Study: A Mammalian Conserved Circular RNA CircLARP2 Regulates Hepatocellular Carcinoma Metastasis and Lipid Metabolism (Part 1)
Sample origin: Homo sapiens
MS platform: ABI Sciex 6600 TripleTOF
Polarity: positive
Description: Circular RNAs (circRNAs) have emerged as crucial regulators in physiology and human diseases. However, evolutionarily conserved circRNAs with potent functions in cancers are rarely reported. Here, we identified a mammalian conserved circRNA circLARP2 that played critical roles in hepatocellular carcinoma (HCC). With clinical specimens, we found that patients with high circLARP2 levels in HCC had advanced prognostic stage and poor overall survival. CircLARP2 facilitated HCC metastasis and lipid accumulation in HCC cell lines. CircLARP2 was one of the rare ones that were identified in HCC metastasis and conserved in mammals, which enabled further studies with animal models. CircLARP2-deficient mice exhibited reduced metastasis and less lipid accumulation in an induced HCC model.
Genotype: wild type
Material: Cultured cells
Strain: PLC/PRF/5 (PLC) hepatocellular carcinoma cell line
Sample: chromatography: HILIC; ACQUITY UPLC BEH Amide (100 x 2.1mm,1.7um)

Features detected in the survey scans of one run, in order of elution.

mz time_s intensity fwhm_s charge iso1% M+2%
868.677 772 7.8e7 11 1 58 17
339.289 772 3.8e7 8 1 25 3
603.533 772 3.5e7 6 1 44 12
638.570 772 3.0e7 6 1 42 -
835.664 774 2.2e8 10 1 54 14
642.578 781 4.3e7 5 1 45 11
602.586 782 9.9e7 6 1 45 -
620.596 783 3.0e7 6 1 47 -
792.669 785 3.1e8 7 1 54 15
832.661 785 3.0e8 7 1 52 16
810.680 785 2.3e8 7 1 53 15
630.617 785 1.5e8 7 1 48 12
576.570 785 7.4e7 7 1 42 8
774.599 785 3.0e7 12 - - -
264.268 786 3.4e7 9 1 19 2
815.697 787 4.2e8 8 1 53 15
837.680 788 3.5e7 10 1 52 -
1339.880 789 4.4e7 8 1 80 35
766.653 790 1.2e8 7 1 52 15
784.664 790 8.4e7 7 1 53 15
604.601 790 5.8e7 7 1 42 10
628.601 790 2.0e8 6 1 47 -
806.646 790 1.4e8 7 1 55 16
789.682 790 1.2e8 8 1 52 14
668.594 790 6.7e7 8 1 45 10
646.612 790 6.2e7 6 1 49 -
1361.862 790 4.4e7 9 1 77 -
876.682 790 3.8e7 9 1 64 -
602.586 793 7.2e7 6 1 46 -
642.578 794 3.0e7 5 1 45 10
827.700 794 1.1e8 8 1 57 15
982.714 794 2.8e7 6 1 59 22
801.683 799 4.5e8 9 1 52 14
800.651 799 8.1e7 13 - - -
826.667 799 2.9e7 17 - - -
823.665 800 1.2e8 8 1 53 14
1199.809 804 6.5e7 8 1 70 27
776.651 807 3.9e7 10 1 50 13
1136.800 809 2.5e8 7 1 70 27
1158.782 809 1.8e8 9 1 67 28
632.632 809 1.0e8 7 1 48 10
1118.790 809 8.3e7 7 1 71 25
802.664 809 9.7e7 9 1 51 15
852.682 811 3.4e7 9 1 55 22
616.601 813 1.1e8 5 1 46 -
656.594 813 6.6e7 6 1 46 12
634.612 813 3.3e7 6 1 46 10
590.586 818 3.6e7 8 1 45 9
820.662 820 1.2e8 6 1 53 -
780.669 820 7.3e7 6 1 54 15
798.680 820 5.0e7 6 1 54 15
758.604 820 4.2e7 10 1 48 9
618.617 820 3.4e7 6 1 44 8
653.474 822 2.8e7 6 1 42 11
996.730 824 1.2e8 6 1 59 23
974.747 825 3.1e8 6 1 60 20
632.632 825 1.7e8 7 1 46 10
956.737 825 1.5e8 7 1 62 21
870.692 826 2.0e8 8 1 58 19
841.714 826 1.5e8 7 1 57 16
619.526 826 8.0e7 6 1 40 9
579.534 826 3.0e7 6 1 47 12
844.677 828 8.6e7 16 1 56 -
647.457 829 1.4e9 7 1 45 11
815.697 830 4.1e9 9 1 53 15
1630.390 831 8.3e7 5 1 105 62
837.680 833 3.1e8 13 1 52 15
853.653 833 2.9e7 10 1 44 18
1318.231 843 4.3e7 7 1 94 47
630.617 845 9.7e8 6 1 46 -
648.627 845 3.2e8 6 1 47 11
670.609 845 1.6e8 8 1 48 11
612.606 845 7.4e7 6 1 46 -
264.268 846 8.7e7 10 1 20 2
644.594 848 3.7e7 8 1 45 11
622.612 848 8.3e7 8 1 49 11
604.601 849 3.2e8 8 1 45 11
794.684 850 5.4e8 6 1 55 15
812.695 850 3.4e8 7 1 55 16
632.632 850 2.5e8 7 1 45 10
829.715 850 7.0e7 8 1 57 17
614.622 850 3.7e7 7 1 50 14
1646.367 851 3.5e7 5 1 107 59
834.677 852 2.8e8 9 1 53 15
817.713 855 1.2e8 8 1 52 16
630.617 856 3.5e8 5 1 47 -
670.609 856 1.2e8 6 1 46 -
648.627 856 1.0e8 5 1 47 -
612.606 856 2.8e7 5 1 44 -
650.643 867 5.2e7 7 1 46 -
624.628 870 3.1e7 6 1 44 10
644.633 875 3.1e7 7 1 46 -
618.617 878 1.8e8 8 1 46 11
658.610 878 8.4e7 8 1 45 11
636.628 878 5.2e7 8 1 47 11
898.724 885 3.6e7 12 1 59 19
647.557 887 8.5e7 8 1 42 10
872.708 888 7.1e7 9 1 55 17
843.730 890 3.8e7 8 1 56 17
658.648 904 3.8e7 7 1 47 -
862.709 904 3.0e7 8 1 54 17
632.632 908 1.3e9 7 1 47 12
650.643 908 3.5e8 7 1 48 11
672.625 908 2.1e8 10 1 48 11
614.622 908 1.0e8 7 1 45 12
264.268 908 8.9e7 7 1 22 2
1322.262 909 7.3e7 8 1 89 47
652.659 927 3.3e7 7 1 46 11
646.648 934 3.6e7 6 1 48 12
882.731 952 1.1e8 6 1 65 23
636.664 952 4.8e7 6 1 50 12
660.664 957 6.4e7 7 1 49 13
1373.946 957 4.7e7 9 1 87 38
1390.973 957 3.5e7 9 1 85 42
575.502 961 7.5e7 14 1 42 -
547.471 961 5.6e7 10 1 40 -
1399.962 962 6.6e7 8 1 84 40
573.486 962 4.5e7 11 1 41 -
1416.987 962 4.2e7 9 1 88 59
1425.976 968 4.9e7 7 1 89 42
601.518 968 4.0e7 14 1 44 -
1443.003 968 3.2e7 8 1 85 -
969.833 976 5.5e7 10 1 64 23
1423.957 982 3.9e7 10 1 92 52
575.502 983 3.2e8 10 1 42 9
1401.977 983 1.6e8 8 1 84 38
1419.003 983 1.0e8 8 1 82 44
547.471 983 3.9e7 13 1 37 -
1375.961 983 3.8e7 7 1 84 41
549.487 983 3.4e7 11 - - -
885.671 983 2.8e7 6 1 64 23
880.715 984 3.7e8 6 1 66 23
863.688 984 5.2e8 6 1 67 22
908.746 984 3.7e8 7 1 69 24
1427.992 986 1.5e8 8 1 93 45
603.533 986 4.7e7 16 1 43 11
573.486 986 3.0e7 10 1 48 -
1449.972 987 3.7e7 9 1 87 50
1445.019 988 1.0e8 8 1 84 55
792.705 988 9.2e7 7 1 54 -
766.690 988 5.4e7 6 1 52 24
794.719 988 4.2e7 7 1 49 16
601.517 989 1.8e8 10 1 46 -
820.736 989 7.2e7 8 1 52 18
1471.034 990 4.0e7 9 1 86 101
1454.008 990 5.6e7 10 1 86 43
818.721 991 5.6e7 10 1 60 -
846.752 991 4.7e7 12 1 59 19
1415.992 994 3.7e7 7 1 88 47
589.518 995 3.5e7 9 1 42 10
922.782 999 4.7e7 7 1 59 -
894.752 1000 5.5e7 6 1 67 -
948.799 1000 3.3e7 8 1 67 -
920.768 1001 4.6e7 8 1 68 -
806.721 1003 3.8e7 8 1 60 -
834.752 1003 3.0e7 8 1 51 18
1430.008 1004 1.7e8 9 1 87 42
1447.034 1004 1.2e8 9 1 90 54
1403.993 1004 8.7e7 9 1 88 41
1421.019 1004 6.1e7 8 1 85 44
1023.880 1004 3.7e7 7 1 70 28
832.737 1004 3.2e7 9 1 54 -
603.533 1006 1.9e8 10 1 42 10
601.518 1006 1.2e8 8 1 45 -
1451.988 1006 4.5e7 10 1 82 -
1456.024 1007 7.9e7 8 1 88 43
1473.050 1007 5.1e7 8 1 90 98
870.752 1010 4.6e7 9 1 64 -
898.781 1010 3.7e7 7 1 56 -
794.721 1014 4.6e8 5 1 54 19
768.706 1014 7.9e7 5 1 53 14
549.487 1015 1.9e8 8 1 39 9
521.455 1015 1.3e8 6 1 36 -
523.472 1015 4.9e7 6 1 38 7
495.440 1015 4.9e7 6 1 39 8
799.677 1015 2.8e7 7 1 57 18
820.736 1015 7.5e8 7 1 59 -
848.766 1015 2.9e8 9 1 53 17
575.502 1015 1.9e8 9 1 42 -
846.752 1016 5.4e8 9 1 59 -
547.471 1016 1.2e8 7 1 38 -
825.692 1016 6.1e7 8 1 60 16
851.708 1018 4.6e7 7 1 65 23
874.782 1019 1.8e8 10 1 57 20
573.486 1020 3.8e7 8 1 39 -
872.768 1021 2.7e8 8 1 63 -
1423.034 1022 3.4e7 8 1 95 42
577.518 1022 1.7e8 9 1 42 9
1406.008 1022 5.7e7 7 1 86 44
1432.023 1022 5.4e7 8 1 87 44
1458.039 1022 3.8e7 9 1 91 40
1449.049 1022 3.5e7 8 1 85 44
369.351 1023 2.1e8 5 1 32 5
976.831 1023 3.8e7 6 1 77 -
922.783 1024 2.6e8 5 1 67 -
948.799 1024 1.7e8 6 1 73 -
714.616 1024 7.0e7 5 1 57 15
896.768 1024 5.8e7 6 1 63 -
1051.912 1025 4.4e7 8 1 70 25
808.737 1026 1.4e8 6 1 58 20
834.752 1027 3.5e8 6 1 60 27
862.781 1027 1.4e8 7 1 51 16
563.502 1027 4.9e7 6 1 44 8
561.486 1027 4.8e7 7 1 38 -
535.471 1027 4.6e7 5 1 38 -
589.518 1027 4.3e7 6 1 42 -
621.486 1027 3.0e7 5 1 41 -
860.768 1027 2.3e8 8 1 61 -
839.708 1027 3.1e7 7 1 64 17
888.798 1028 7.7e7 8 1 59 22
952.828 1032 7.1e7 5 1 58 21
886.783 1032 5.9e7 8 1 62 -
951.818 1032 5.2e7 18 - - -
903.740 1032 2.9e7 5 1 58 -
898.783 1033 2.0e8 5 1 63 -
924.799 1033 1.9e8 5 1 69 -
853.724 1034 1.0e8 9 1 52 16
827.708 1034 4.6e7 6 1 53 15
848.768 1036 2.6e9 7 1 58 21
822.752 1036 1.1e9 6 1 58 19
549.486 1036 7.2e8 6 1 38 -
575.502 1036 6.2e8 8 1 44 -
577.518 1036 4.2e8 8 1 45 11
603.533 1036 3.1e8 8 1 46 11
523.471 1036 2.0e8 6 1 32 7
796.737 1036 1.5e8 6 1 55 17
551.502 1036 1.0e8 6 1 38 -
874.783 1037 1.7e9 9 1 62 -
601.518 1040 1.7e8 7 1 45 -
879.739 1041 7.4e7 12 1 58 19
900.799 1042 5.7e8 8 1 64 -
928.828 1043 1.1e8 6 1 60 23
905.755 1043 4.4e7 6 1 61 -
1079.943 1043 3.2e7 6 1 79 27
926.815 1043 1.4e8 11 1 70 -
1053.927 1043 2.9e7 5 1 70 28
916.829 1045 6.7e7 9 1 66 28
932.809 1045 3.9e7 5 1 74 -
862.783 1046 1.0e9 6 1 58 23
888.799 1046 5.8e8 7 1 64 -
836.768 1046 4.4e8 6 1 58 19
563.502 1046 2.7e8 5 1 40 9
589.518 1046 2.3e8 6 1 43 -
649.517 1046 1.2e8 5 1 47 -
906.790 1046 1.2e8 4 1 63 -
867.739 1046 9.9e7 7 1 56 19
537.487 1046 5.9e7 6 1 40 8
810.752 1046 5.5e7 7 1 61 20
893.754 1046 4.6e7 7 1 68 24
841.723 1046 4.1e7 6 1 55 22
591.532 1046 3.9e7 7 1 37 9
535.507 1046 3.6e7 7 1 44 10
623.502 1047 5.7e7 5 1 49 -
952.830 1047 1.0e8 9 1 72 -
880.776 1047 4.3e7 4 1 65 -
369.351 1048 1.2e9 5 1 30 4
978.846 1048 6.6e7 7 1 71 41
640.601 1048 5.0e7 5 1 42 10
1263.169 1048 4.5e7 5 1 95 41
645.556 1048 3.7e7 6 1 48 14
1237.154 1048 3.5e7 4 1 92 34
666.617 1049 4.2e7 5 1 56 14
954.841 1049 3.4e7 11 - - -
671.572 1050 7.3e7 3 1 55 12
914.814 1051 8.6e7 6 1 61 -
908.809 1051 1.0e8 5 1 78 31
563.538 1051 5.4e7 4 1 42 10
882.792 1051 3.8e7 5 1 70 -
537.523 1051 2.8e7 3 1 42 -
881.754 1052 8.6e7 5 1 48 -
907.770 1052 7.9e7 4 - - -
930.844 1052 1.8e8 11 1 62 28
902.814 1053 2.3e9 8 1 65 29
577.517 1054 1.5e9 7 1 40 9
603.533 1054 1.3e9 7 1 45 11
876.799 1055 4.0e9 7 1 62 21
850.783 1056 1.7e9 7 1 59 20
551.502 1056 3.3e8 7 1 39 8
824.768 1056 2.1e8 6 1 54 19
549.486 1059 8.6e7 12 1 38 -
855.740 1059 3.0e7 11 1 57 24
369.351 1060 2.7e8 5 1 30 5
928.830 1060 2.4e8 6 1 63 -
575.502 1060 1.1e8 9 1 40 -
744.663 1060 7.2e7 4 1 58 18
629.549 1060 3.9e7 8 1 45 -
832.773 1060 3.9e7 5 1 58 -
910.820 1060 3.3e7 11 - - -
601.518 1060 3.9e7 8 1 43 -
884.804 1060 3.2e7 6 1 54 -
858.789 1060 3.1e7 4 1 59 -
954.846 1061 7.4e7 8 1 70 -
770.679 1062 3.0e7 5 1 71 19
890.814 1063 8.8e8 6 1 60 24
916.830 1063 4.8e8 6 1 64 -
591.533 1063 2.1e8 6 1 43 10
617.549 1063 1.6e8 6 1 50 12
589.554 1063 8.3e7 7 1 42 -
565.518 1063 6.3e7 7 1 37 10
936.836 1063 3.9e7 9 1 69 -
864.798 1063 4.2e8 7 1 59 20
944.860 1063 6.1e7 6 1 60 -
980.861 1063 4.7e7 8 1 69 33
563.538 1064 2.4e8 6 1 39 8
838.782 1064 5.8e7 8 1 62 19
895.770 1064 5.3e7 7 1 60 18
649.517 1064 3.5e7 5 1 47 -
563.503 1064 3.3e7 8 1 36 -
1006.877 1064 2.8e7 6 1 71 -
535.507 1065 1.9e8 6 1 41 -
834.789 1065 1.5e8 7 1 59 -
537.523 1065 1.3e8 6 1 38 8
808.773 1065 1.1e8 6 1 53 20
561.523 1065 1.1e8 7 1 42 -
509.492 1065 6.1e7 6 1 38 7
942.846 1065 5.8e7 6 1 70 -
862.819 1065 5.2e7 6 1 60 -
934.822 1065 4.3e7 5 1 69 -
589.518 1065 3.5e7 7 1 46 -
860.804 1065 8.2e7 7 1 59 -
587.538 1065 3.3e7 6 1 50 -
839.743 1066 4.2e7 7 1 58 17
673.587 1067 6.7e7 3 1 54 13
668.632 1069 2.4e8 5 1 52 13
1319.232 1069 2.4e8 5 1 97 50
287.273 1069 3.5e7 5 1 25 -
215.179 1069 3.4e7 5 - - -
930.846 1069 7.9e8 7 1 67 30
1019.949 1069 8.5e7 5 1 81 29
257.226 1069 3.8e7 6 1 27 -
959.880 1069 3.3e7 10 - - -
369.350 1070 3.4e9 5 1 31 4
631.564 1070 2.5e8 7 1 46 13
243.210 1070 5.3e7 5 1 22 -
259.241 1070 3.3e7 5 1 24 -
1293.216 1071 7.7e7 5 1 112 58
904.830 1072 1.6e9 7 1 64 23
878.814 1072 1.2e9 6 1 63 20
605.549 1072 5.1e8 6 1 44 9
852.799 1072 2.5e8 5 1 63 20
549.523 1072 3.7e7 6 1 43 -
579.533 1073 2.4e8 6 1 39 10
956.862 1073 9.7e7 7 1 70 -
933.861 1073 8.8e7 8 1 31 8
603.533 1074 3.4e8 9 1 45 -
909.786 1074 5.4e7 8 1 59 18
883.770 1074 4.0e7 6 1 61 21
577.518 1074 4.4e8 11 1 40 -
886.820 1074 4.8e7 6 1 67 -
860.804 1075 1.5e8 5 1 62 -
834.789 1075 1.2e8 4 1 60 -
982.877 1075 3.0e7 6 1 70 -
383.366 1076 3.4e7 4 1 28 -
918.846 1077 2.5e8 5 1 66 25
944.862 1077 1.5e8 5 1 66 37
867.776 1077 9.6e7 6 1 55 20
619.564 1077 4.4e7 6 1 45 12
645.580 1077 3.0e7 4 1 44 12
589.554 1078 6.2e8 5 1 41 13
862.820 1078 5.6e8 5 1 59 -
892.828 1078 1.4e8 7 1 65 24
890.851 1078 1.1e8 6 1 61 -
888.835 1078 8.6e7 7 1 73 -
845.793 1078 8.1e7 5 1 59 20
563.538 1079 1.5e9 5 1 40 9
836.804 1079 6.1e8 6 1 57 20
819.778 1079 8.4e7 6 1 53 17
551.502 1079 1.1e8 12 1 41 11
537.523 1080 7.8e8 5 1 40 8
810.789 1080 1.2e8 5 1 60 18
841.760 1080 9.8e7 6 1 68 18
815.744 1081 3.2e7 5 1 55 19
963.833 1083 4.9e7 6 1 58 20
958.877 1084 6.8e8 5 1 69 -
659.596 1084 1.3e8 5 1 49 17
984.893 1084 1.2e8 6 1 82 -
986.906 1084 1.0e8 5 1 61 25
632.568 1084 3.4e7 10 - - -
932.861 1085 9.8e8 5 1 66 28
633.580 1085 1.7e8 5 1 46 11
937.817 1085 7.2e7 6 1 68 21
876.836 1085 3.2e7 7 1 67 -
906.846 1086 6.2e8 5 1 64 24
880.830 1086 1.9e8 5 1 59 20
605.549 1086 1.3e8 10 1 44 -
577.554 1086 8.9e7 5 1 45 10
607.565 1086 8.8e7 5 1 41 11
579.534 1086 6.0e7 7 1 43 10
850.820 1086 4.9e7 7 1 68 23
911.802 1086 4.8e7 5 1 70 22
551.539 1087 6.1e7 7 1 36 8
631.564 1088 7.3e7 10 - - -
701.619 1088 6.2e7 6 1 58 15
696.664 1088 7.5e7 4 1 53 15
1375.295 1088 5.4e7 4 1 103 57
369.351 1089 1.2e9 5 1 31 4
888.836 1089 6.2e7 5 1 66 -
862.820 1089 5.7e7 5 1 62 -
1349.279 1089 3.3e7 3 1 103 53
972.893 1091 8.3e7 6 1 70 36
